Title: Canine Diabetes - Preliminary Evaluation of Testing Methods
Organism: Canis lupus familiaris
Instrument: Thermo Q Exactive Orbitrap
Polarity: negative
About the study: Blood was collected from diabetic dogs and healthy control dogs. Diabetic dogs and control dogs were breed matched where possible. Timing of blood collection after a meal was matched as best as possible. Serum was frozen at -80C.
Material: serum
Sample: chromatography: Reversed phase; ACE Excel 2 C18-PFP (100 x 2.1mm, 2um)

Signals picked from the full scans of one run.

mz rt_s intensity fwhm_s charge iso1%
512.8787 40 9.0e5 1 - -
636.8277 40 8.2e5 1 - -
238.9317 40 1.0e7 1 1 3
306.9190 40 8.6e6 1 1 5
170.9442 40 4.6e6 1 1 2
364.8776 40 3.3e6 1 - -
366.8746 40 2.1e6 1 - -
432.8654 40 2.1e6 1 - -
500.8531 40 1.4e6 1 - -
434.8624 40 1.4e6 1 - -
490.8244 40 1.2e6 1 - -
492.8213 40 1.1e6 1 - -
502.8501 40 9.3e5 1 - -
558.8117 40 8.7e5 1 - -
560.8087 40 8.4e5 1 - -
628.7963 40 6.5e5 1 - -
296.8901 40 7.3e6 1 1 3
422.8368 40 1.4e6 1 - -
424.8336 40 1.3e6 1 - -
482.7922 40 1.2e6 1 - -
480.7956 40 9.3e5 1 - -
540.7509 40 8.8e5 1 - -
550.7798 40 7.9e5 1 - -
608.7380 40 7.3e5 1 - -
300.8842 40 6.8e5 1 - -
102.9566 40 3.1e7 3 1 1
286.8614 40 8.6e6 2 1 2
228.9027 40 7.5e6 3 1 2
354.8490 40 2.6e6 1 1 4
414.8048 40 1.6e6 1 - -
472.7634 40 1.4e6 2 - -
412.8077 40 1.2e6 1 - -
358.8430 40 8.7e5 1 - -
598.7091 40 8.2e5 1 - -
416.8017 40 7.1e5 1 - -
600.7069 40 7.0e5 1 - -
232.8967 40 6.9e5 3 - -
346.8170 40 3.5e6 2 1 3
344.8199 40 2.8e6 3 - -
290.8554 40 2.6e6 2 - -
588.6804 40 1.0e6 2 1 14
530.7218 40 1.0e6 2 - -
470.7666 40 9.1e5 1 - -
474.7605 40 8.2e5 2 - -
532.7191 40 7.3e5 2 - -
160.9154 41 4.4e6 3 - -
162.9125 41 3.0e6 3 - -
462.7349 41 1.8e6 2 - -
404.7758 41 1.8e6 3 - -
464.7316 41 1.4e6 2 - -
580.6490 41 1.4e6 2 1 11
520.6932 41 1.1e6 2 1 12
578.6519 41 1.1e6 2 1 16
402.7788 41 1.1e6 3 - -
406.7727 41 1.1e6 3 - -
460.7378 41 9.3e5 2 - -
278.8296 41 1.5e7 2 - -
276.8325 41 1.2e7 2 1 1
218.8740 41 8.0e6 3 1 2
280.8266 41 7.1e6 2 - -
222.8681 41 2.6e6 2 - -
396.7438 41 1.4e6 3 - -
572.6166 41 1.1e6 2 - -
456.6999 41 1.0e6 2 - -
392.7500 41 9.6e5 3 - -
334.7913 41 2.9e6 2 - -
452.7058 41 2.0e6 3 - -
454.7029 41 2.0e6 3 - -
394.7468 41 1.9e6 2 - -
282.8236 41 1.6e6 2 - -
570.6198 41 1.6e6 2 - -
512.6612 41 1.4e6 2 1 10
398.7408 41 6.7e5 2 - -
336.7883 41 4.5e6 2 - -
568.6230 41 1.2e6 2 - -
510.6644 41 1.1e6 3 1 15
340.7823 41 1.0e6 2 - -
92.9276 41 5.5e7 4 - -
94.9247 41 3.7e7 4 - -
96.9218 41 6.2e6 4 - -
338.7852 41 2.9e6 2 - -
286.7721 41 1.2e6 3 - -
282.7777 41 9.0e5 3 - -
284.7749 42 1.6e6 3 - -
450.7087 42 9.5e5 3 - -
294.8035 42 1.4e6 2 - -
292.8066 42 9.6e5 2 - -
296.8007 42 6.7e5 2 - -
222.0495 42 1.4e6 1 - -
213.0492 42 7.2e5 1 - -
179.0561 42 3.1e7 1 1 7
225.0615 42 1.6e7 1 1 8
89.0240 42 6.3e6 1 - -
161.0455 42 4.8e6 1 - -
113.0243 42 4.1e6 1 - -
119.0350 42 3.8e6 1 - -
101.0242 42 2.8e6 1 - -
143.0350 42 2.7e6 1 - -
104.0351 42 1.7e6 1 - -
168.0778 42 1.6e6 1 - -
71.0131 42 1.5e6 1 - -
131.0351 42 1.1e6 1 - -
149.0455 42 8.0e5 1 - -
154.0622 43 2.1e7 1 1 6
118.0510 43 6.7e6 1 - -
298.1140 43 8.2e5 1 - -
268.8008 43 1.9e7 3 - -
270.7979 43 1.2e7 3 - -
266.8038 43 1.2e7 3 - -
502.6325 43 2.8e6 1 - -
78.9182 43 2.7e6 1 - -
444.6738 43 2.6e6 1 - -
442.6768 43 2.3e6 1 - -
560.5908 43 2.2e6 3 - -
500.6353 43 2.0e6 1 1 16
504.6294 43 1.9e6 1 - -
562.5878 43 1.9e6 3 - -
446.6708 43 1.6e6 1 - -
558.5939 43 1.5e6 3 - -
794.4225 43 1.0e6 1 - -
564.5837 43 9.6e5 3 - -
796.4197 43 8.8e5 3 - -
440.6796 43 8.7e5 1 - -
506.6249 43 8.0e5 1 - -
618.5494 43 7.7e5 1 1 41
164.8362 43 7.3e5 1 - -
792.4254 43 7.2e5 3 - -
210.8424 43 1.0e7 3 - -
208.8453 43 8.4e6 3 - -
326.7594 43 5.3e6 3 - -
212.8395 43 4.8e6 3 - -
328.7565 43 4.6e6 3 - -
272.7950 43 3.9e6 3 - -
384.7180 43 3.0e6 1 - -
324.7623 43 2.9e6 3 - -
386.7150 43 2.9e6 1 - -
330.7534 43 1.8e6 3 - -
388.7121 43 1.5e6 1 - -
131.0462 43 1.5e6 2 - -
382.7210 43 1.3e6 1 - -
138.8753 43 1.2e6 2 - -
212.0208 43 1.1e6 1 - -
136.8775 43 9.1e5 2 - -
214.0207 43 7.8e5 3 - -
342.7334 43 7.2e5 3 - -
496.8076 43 7.1e5 1 - -
494.8108 43 6.8e5 1 - -
226.8160 43 6.8e5 3 - -
152.8836 43 2.0e7 3 - -
150.8866 43 1.8e7 3 - -
154.8807 43 6.0e6 3 - -
318.9372 43 1.8e6 1 - -
436.8519 43 1.0e6 1 - -
438.8492 43 8.6e5 1 - -
146.9467 43 7.6e5 2 - -
156.8777 43 7.3e5 3 - -
299.8801 43 6.5e5 1 - -
297.8837 43 6.5e5 1 - -
124.0074 43 1.3e7 2 - -
203.0206 43 5.9e6 1 1 5
181.9659 43 4.9e6 1 - -
175.0248 43 3.0e6 3 - -
262.9757 43 2.7e6 1 - -
325.1252 43 2.0e6 2 1 15
320.9344 43 1.8e6 1 - -
183.9630 43 1.6e6 1 - -
173.1045 43 1.2e6 2 - -
110.8989 43 1.2e6 4 - -
239.9245 43 1.0e6 1 - -
166.8603 43 7.6e5 1 - -
378.8932 43 7.5e5 1 - -
168.8574 43 6.9e5 2 - -
322.9316 43 6.5e5 1 - -
108.9018 43 2.0e6 4 - -
209.0814 43 1.3e6 2 - -
145.0618 44 4.8e7 2 1 6
281.0043 44 1.3e6 2 - -
183.0356 44 1.0e6 2 - -
173.0094 44 8.3e5 3 - -
231.0267 44 6.9e5 3 - -
341.0159 44 6.5e5 1 - -
213.0175 44 1.1e7 3 - -
177.0404 44 5.7e6 2 - -
159.0298 44 2.9e6 3 1 3
221.0299 44 2.9e6 2 - -
181.0384 44 2.6e6 2 - -
283.0577 44 2.1e6 1 1 12
117.0193 44 1.1e6 6 - -
215.0328 44 7.8e8 3 1 7
218.0326 44 1.8e7 3 1 21
225.0990 44 1.4e7 2 1 9
82.9714 44 6.2e6 4 - -
80.9162 44 3.6e6 2 - -
127.0514 44 9.3e5 3 - -
195.0509 44 6.0e6 3 1 7
214.7001 44 1.4e6 1 - -
176.0330 44 9.5e5 3 - -
229.0476 44 7.2e5 3 - -
193.0352 44 3.7e6 3 - -
87.0082 44 9.6e5 4 - -
223.0455 45 2.2e7 2 1 8
80.9744 45 1.4e7 4 - -
197.0223 45 3.1e6 3 1 7
367.1049 45 2.6e7 2 1 13
366.1086 45 6.5e6 2 - -
178.0485 45 2.6e6 3 - -
411.0952 45 1.2e6 2 1 16
209.0303 45 7.7e5 3 - -
383.0998 45 6.5e5 2 - -
124.9914 45 1.9e7 3 1 2
258.9820 45 1.6e7 2 1 7
163.0183 45 1.4e6 2 - -
103.0034 45 1.1e6 4 - -
555.1548 45 9.2e5 1 1 19
195.9924 45 8.2e5 2 - -
78.9182 45 4.6e6 3 - -
241.0291 45 2.1e6 2 1 13
353.0897 45 1.4e6 2 1 13
122.9758 45 7.7e5 3 - -
80.9162 45 5.0e6 2 - -
277.0368 46 1.8e7 2 1 9
165.0404 46 4.7e6 4 1 7
276.0405 46 4.4e6 2 - -
295.0475 46 4.1e6 2 1 8
292.0720 46 1.5e6 3 - -
294.0514 46 9.6e5 2 - -
275.0215 46 9.1e5 2 1 16
242.0517 46 8.9e5 2 - -
154.8985 46 6.9e5 4 - -
132.9951 46 4.6e6 2 1 2
269.0510 46 1.2e6 3 1 10
131.9986 46 1.2e6 2 - -
204.9796 46 9.4e5 2 - -
351.0738 46 8.2e5 2 - -
138.9707 46 8.1e5 2 - -
323.0788 46 1.7e7 2 1 11
163.0248 46 5.8e6 4 1 6
146.0459 46 4.7e6 2 1 5
322.0825 46 3.9e6 2 - -
239.1148 46 3.0e6 2 1 10
257.0543 46 1.4e6 3 1 19
199.9691 46 1.1e6 4 - -
185.0220 46 7.7e5 3 - -
344.1020 46 7.0e5 2 1 19
189.0212 46 4.6e6 1 1 6
188.0249 46 1.3e6 1 - -
233.0108 46 3.4e6 2 1 7
232.0146 46 7.7e5 2 - -
164.0387 47 1.2e7 2 - -
279.0527 47 8.8e6 2 1 10
131.0826 47 3.8e6 2 1 5
278.0561 47 2.2e6 1 - -
200.0154 47 2.0e6 2 1 7
235.0626 47 7.8e5 1 - -
221.9972 47 6.6e5 2 - -
174.0883 47 2.9e7 2 1 6
210.0651 47 6.9e6 2 1 6
350.0902 47 1.2e6 1 1 16
315.0930 47 7.2e5 2 1 14
285.9935 47 6.5e5 2 - -
232.0468 47 3.3e6 2 1 8
75.0081 47 9.2e5 3 - -
126.9051 47 8.9e5 2 - -
287.9910 47 7.0e5 2 1 9
135.0299 47 6.4e7 3 1 4
242.0433 47 2.9e6 2 1 8
160.8420 47 1.6e6 3 - -
89.9910 47 1.2e6 3 - -
342.1037 47 9.5e5 2 1 16
197.8079 48 5.2e6 2 1 2
195.8109 48 4.1e6 2 - -
162.8391 48 1.7e6 3 - -
146.9467 48 1.7e6 5 1 3
296.0620 48 1.4e6 2 1 11
157.0366 48 7.0e7 2 1 4
193.0132 48 1.1e7 2 1 4
152.0484 48 4.4e6 2 1 6
114.0308 48 1.4e6 2 1 4
158.0336 48 1.0e6 2 - -
200.9652 49 4.0e6 26 - -
247.0317 49 1.0e6 2 - -
206.0668 49 7.8e5 3 1 11
97.0040 49 6.7e5 5 - -
178.9834 49 6.7e5 4 - -
152.0023 49 2.4e6 3 1 3
162.0771 49 1.2e6 4 - -
129.0194 49 4.9e6 4 1 5
207.0508 49 2.0e6 3 1 8
199.0378 50 2.4e7 3 1 7
191.0197 50 8.3e6 4 1 6
82.9537 50 1.0e6 3 - -
207.0145 50 7.6e6 3 1 8
209.0665 50 1.3e7 3 1 8
228.9963 50 1.4e6 3 1 7
132.0303 50 3.0e6 3 1 4
110.9756 50 5.3e6 3 1 1
180.0336 50 2.4e6 2 1 6
105.0191 51 2.8e6 3 1 4
187.0472 51 3.5e6 3 1 5
223.0239 51 1.1e6 2 1 6
277.0422 52 1.0e6 2 1 7
220.9394 52 2.0e6 4 1 6
269.0543 52 1.0e6 2 1 9
75.0082 52 9.6e5 7 - -
118.9986 52 1.1e6 22 1 4
130.0622 54 1.8e6 2 1 4
160.0615 54 1.1e6 2 1 6
274.1044 54 1.2e6 3 1 12
110.9699 54 1.9e6 330 - -
149.0455 55 8.7e6 2 1 5
188.1040 55 1.0e6 3 1 8
157.0366 55 5.0e6 2 1 5
223.0239 55 9.8e5 2 1 5
103.0034 56 1.7e6 3 1 4
277.0424 56 1.2e6 2 1 7
132.0303 56 9.0e5 3 1 5
182.0458 56 2.5e6 3 1 8
138.0561 56 6.7e5 3 1 10
206.1032 57 4.6e6 3 1 8
146.0823 57 1.8e6 3 1 6
196.0745 57 1.7e6 3 1 8
250.0930 57 3.2e6 3 1 10
340.0882 57 2.3e6 3 1 13
226.9963 57 9.6e5 3 1 7
281.0148 57 7.5e5 3 1 9
166.0179 57 3.2e6 3 1 5
119.0350 58 7.4e6 4 1 5
155.0462 58 8.1e5 2 1 8
173.0930 58 8.6e6 3 1 8
196.0284 59 7.6e5 3 1 5
239.0771 62 1.8e6 2 1 9
144.0302 63 1.4e6 4 1 6
133.0143 63 6.2e6 3 1 4
146.0459 64 1.6e6 4 1 7
124.9914 65 5.8e6 3 - -
173.0566 66 1.1e6 3 1 7
156.9754 66 6.5e5 20 - -
160.8420 66 1.4e6 4 - -
162.8391 66 1.2e6 4 1 3
220.9393 67 3.2e6 5 - -
174.9560 67 1.4e6 15 1 4
116.0717 67 9.5e5 3 1 7
119.0349 68 8.3e6 2 1 4
112.9855 68 2.0e7 3 1 2
116.0352 71 1.7e6 3 1 5
89.0457 71 9.6e5 1 - -
89.1113 71 8.9e5 2 - -
146.9830 71 8.9e5 6 - -
263.0082 72 1.2e6 5 1 10
201.0015 72 1.5e6 5 - -
201.0379 73 6.1e6 5 1 7
146.0822 73 2.8e6 2 1 8
157.0117 73 2.2e6 6 - -
149.0090 73 9.7e5 2 - -
89.0238 73 4.2e8 4 1 3
187.0417 73 9.7e6 4 1 7
186.0454 73 2.4e6 4 - -
177.0403 73 1.0e6 2 - -
133.0142 73 1.7e7 2 1 5
87.0085 73 4.0e6 3 1 4
131.0461 73 1.1e6 2 - -
179.0560 73 7.4e5 4 1 6
88.9876 73 6.3e7 325 - -
178.0542 75 1.5e6 2 - -
187.1086 75 1.3e6 3 1 10
187.0723 76 2.9e6 3 1 8
254.9814 77 3.0e6 3 1 7
217.1191 77 8.5e5 3 1 10
178.0542 78 1.3e6 3 - -
148.0438 83 2.0e6 3 1 5
243.0619 85 4.6e6 3 1 10
333.0574 85 1.2e6 3 1 13
362.0840 93 1.3e6 3 1 14
272.0887 93 1.9e6 3 1 11
318.0940 93 1.8e6 3 1 14
173.9865 97 1.6e6 3 - -
129.0194 97 2.2e6 4 1 6
116.0353 100 6.8e5 4 1 5
160.0615 103 8.1e5 4 - -
96.9598 104 7.6e6 24 - -
208.9373 105 8.6e5 25 - -
83.0246 107 1.0e6 3 1 4
128.0353 107 2.4e7 4 1 5
167.0210 107 1.3e7 3 1 5
257.0163 107 2.3e6 3 1 8
264.9881 107 1.1e6 3 1 6
335.0493 107 7.0e5 3 1 13
196.0226 108 7.2e5 4 1 7
292.0785 109 1.7e6 3 1 10
130.0509 109 2.9e6 6 1 6
89.0237 110 1.1e6 9 - -
191.0197 113 4.5e6 4 1 7
153.0669 118 2.0e6 3 1 9
135.0313 119 4.8e6 3 1 6
117.0192 121 1.3e6 4 - -
161.0091 122 6.5e5 4 1 6
139.0070 123 6.6e6 14 - -
89.0237 124 9.1e5 38 - -
103.0398 126 3.3e6 4 1 5
302.0991 127 2.7e6 3 1 12
